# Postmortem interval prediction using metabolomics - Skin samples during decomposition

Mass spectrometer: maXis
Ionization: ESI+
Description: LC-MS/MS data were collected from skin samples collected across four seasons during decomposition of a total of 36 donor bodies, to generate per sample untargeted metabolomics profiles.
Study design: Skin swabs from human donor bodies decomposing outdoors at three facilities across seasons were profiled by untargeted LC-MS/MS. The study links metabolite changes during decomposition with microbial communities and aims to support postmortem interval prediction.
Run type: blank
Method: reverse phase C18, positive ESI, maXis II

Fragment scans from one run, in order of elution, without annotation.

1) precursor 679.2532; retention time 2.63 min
mz,intensity
337.050,5
337.104,59
338.110,10
365.135,100
366.142,24
367.140,4

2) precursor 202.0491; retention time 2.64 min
mz,intensity
134.971,8
166.998,8
173.063,14
183.176,17
202.049,100

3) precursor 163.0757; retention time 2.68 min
mz,intensity
79.979,2
91.050,10
105.033,38
163.078,100

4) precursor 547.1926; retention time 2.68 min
mz,intensity
233.077,16
234.081,2
337.104,100
338.108,24
339.115,3

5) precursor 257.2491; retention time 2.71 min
mz,intensity
89.063,24
93.069,30
95.085,31
103.075,23
107.072,30
121.092,20
163.048,17
163.077,58
164.082,19
167.032,17
183.075,26
187.057,7
200.148,12
216.192,19
217.072,26
229.075,18
235.094,32
236.062,23
239.152,12
251.047,6
257.249,100

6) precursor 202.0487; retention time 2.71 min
mz,intensity
101.060,17
123.036,15
165.996,18
169.072,7
183.124,15
197.964,6
202.048,100

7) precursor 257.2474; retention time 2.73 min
mz,intensity
103.073,60
105.032,100
117.072,49
117.100,72
124.117,46
150.138,52
186.103,56
196.104,88
199.082,46
200.145,83
205.037,60
210.115,50
215.183,62
217.077,74
229.069,41
235.066,62
239.247,56
240.105,74

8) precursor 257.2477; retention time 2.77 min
mz,intensity
89.061,15
95.089,27
109.067,24
163.019,14
163.080,52
164.080,15
175.097,30
213.037,17
223.143,13
235.106,8
238.231,18
239.133,9
242.052,13
247.065,22
247.086,11
251.053,8
252.062,23
257.249,100

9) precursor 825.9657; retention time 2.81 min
mz,intensity
178.977,57
186.956,67
197.971,72
245.902,43
248.916,66
250.894,56
265.898,43
285.141,57
299.923,43
321.921,45
337.877,61
338.109,100
355.915,49
357.897,42
358.893,48
371.072,55
411.924,49
442.005,55
471.932,86
487.067,54
539.953,56
581.846,71
581.924,82
581.958,47
610.094,59
689.988,87
695.948,60
821.971,43

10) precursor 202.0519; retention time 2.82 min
mz,intensity
141.080,38
156.101,7
178.095,28
183.087,23
183.141,35
184.118,26
187.099,26
188.122,22
202.052,100

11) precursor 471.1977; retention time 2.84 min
mz,intensity
132.108,10
163.077,10
173.120,9
181.052,9
214.155,11
233.080,22
259.090,4
261.109,100
262.060,6
262.110,41
266.061,5
281.150,8
335.713,2
365.115,8
443.237,3
449.137,7
469.358,11

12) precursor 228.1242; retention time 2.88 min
mz,intensity
105.011,4
105.035,16
128.059,8
149.063,100
165.164,23
181.050,14
184.125,31
199.873,16
209.143,14
209.192,15
211.100,100
212.067,8

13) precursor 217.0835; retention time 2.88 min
mz,intensity
104.119,17
105.034,100
106.037,42
155.993,44
160.078,45
160.990,39
210.979,23

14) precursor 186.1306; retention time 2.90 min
mz,intensity
99.966,100
139.112,94
141.081,77
149.131,55
163.119,73
164.115,59
181.115,50

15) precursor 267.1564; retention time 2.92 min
mz,intensity
95.085,26
127.112,12
164.154,14
169.164,9
181.030,6
215.026,10
217.089,6
225.033,9
231.021,9
231.079,10
233.233,7
239.007,10
245.024,13
245.051,17
245.095,10
247.081,13
248.234,32
267.153,100

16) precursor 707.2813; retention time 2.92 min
mz,intensity
243.103,3
244.083,6
245.093,5
247.063,3
273.100,4
323.054,5
337.091,6
339.234,4
360.944,4
365.025,3
365.094,9
365.137,100
366.001,6
366.119,14
366.144,16
367.127,3
369.105,5
391.056,4
393.208,3
400.124,5
409.051,4
410.049,3
467.205,6
500.058,4
503.218,4
515.197,3
637.692,3
675.064,3

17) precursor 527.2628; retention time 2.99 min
mz,intensity
185.118,6
217.072,5
227.025,8
229.074,21
233.078,9
247.076,15
251.051,13
261.083,6
261.115,11
265.029,9
267.058,12
275.101,9
275.186,8
310.987,7
321.204,7
337.109,11
353.115,6
365.077,13
365.132,100
365.172,10
366.148,18
367.125,6
384.001,8
387.178,8
475.118,12
488.176,5
489.443,6
525.171,15

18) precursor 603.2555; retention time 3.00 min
mz,intensity
233.079,14
237.017,11
261.116,42
303.985,10
307.079,8
318.979,10
337.046,11
337.111,26
338.105,9
339.230,9
339.257,8
342.110,8
363.087,9
365.006,8
365.094,47
365.137,100
366.140,19
367.135,21
367.191,16
372.082,9
402.105,12
407.056,9
408.046,12
410.078,8
414.183,16
547.145,10
563.396,9
565.407,9

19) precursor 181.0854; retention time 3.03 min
mz,intensity
105.039,62
159.955,36
163.136,100
177.984,38

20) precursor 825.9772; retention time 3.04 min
mz,intensity
195.099,12
229.928,19
245.899,21
255.063,13
263.912,13
282.913,13
294.923,13
316.118,14
337.115,16
337.878,15
369.018,15
405.915,19
407.070,18
466.098,21
469.905,16
471.893,18
493.159,16
511.169,18
541.204,15
543.832,15
545.351,13
547.141,18
583.894,15
584.885,15
693.940,14
753.314,14
805.235,12
825.970,100

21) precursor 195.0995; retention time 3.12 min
mz,intensity
128.969,65
137.052,100

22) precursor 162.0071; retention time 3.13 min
mz,intensity
105.033,100
116.002,22
125.090,6
132.957,26
139.959,8

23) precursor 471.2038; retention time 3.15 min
mz,intensity
105.076,21
115.961,5
233.067,35
235.081,22
247.085,10
261.053,23
261.109,100
300.969,13
303.174,14
337.107,15
339.234,10
424.121,8
426.236,13
449.211,29
455.171,9

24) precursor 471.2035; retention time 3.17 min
mz,intensity
132.103,12
163.063,9
187.119,7
196.944,9
217.073,8
233.075,38
234.079,11
252.133,11
260.998,10
261.112,100
262.093,10
262.118,26
263.130,8
263.164,9
283.040,11
290.075,11
293.356,6
310.127,5
325.196,6
328.240,10
335.006,11
337.055,9
337.085,8
357.244,7
358.894,13
372.083,13
423.270,8
469.239,4

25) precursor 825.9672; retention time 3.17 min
mz,intensity
181.044,19
229.932,22
245.874,15
245.930,14
261.897,13
266.888,12
275.905,12
311.948,17
335.910,20
336.160,16
337.107,19
340.658,13
354.964,12
356.916,13
358.879,12
372.986,16
429.975,13
433.092,24
434.803,12
440.137,12
445.067,20
471.875,13
471.905,12
513.137,12
521.254,18
581.931,22
807.125,11
825.973,100

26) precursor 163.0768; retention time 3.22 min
mz,intensity
105.035,38
163.075,100

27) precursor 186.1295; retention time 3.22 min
mz,intensity
127.077,42
144.002,28
145.105,29
161.970,39
163.105,30
163.119,26
164.102,37
168.123,53
170.057,36
181.121,100

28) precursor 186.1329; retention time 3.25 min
mz,intensity
95.084,37
105.030,49
120.969,51
157.116,36
162.900,27
163.117,100
164.109,45
167.076,44
167.152,47
180.991,42
181.118,80

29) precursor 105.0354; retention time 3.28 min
mz,intensity
104.985,9
105.006,15
105.034,100

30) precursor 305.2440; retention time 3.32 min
mz,intensity
113.065,67
227.065,46
245.011,56
267.043,92
281.030,51
281.046,49
283.028,79
287.183,46
303.178,46
303.227,100
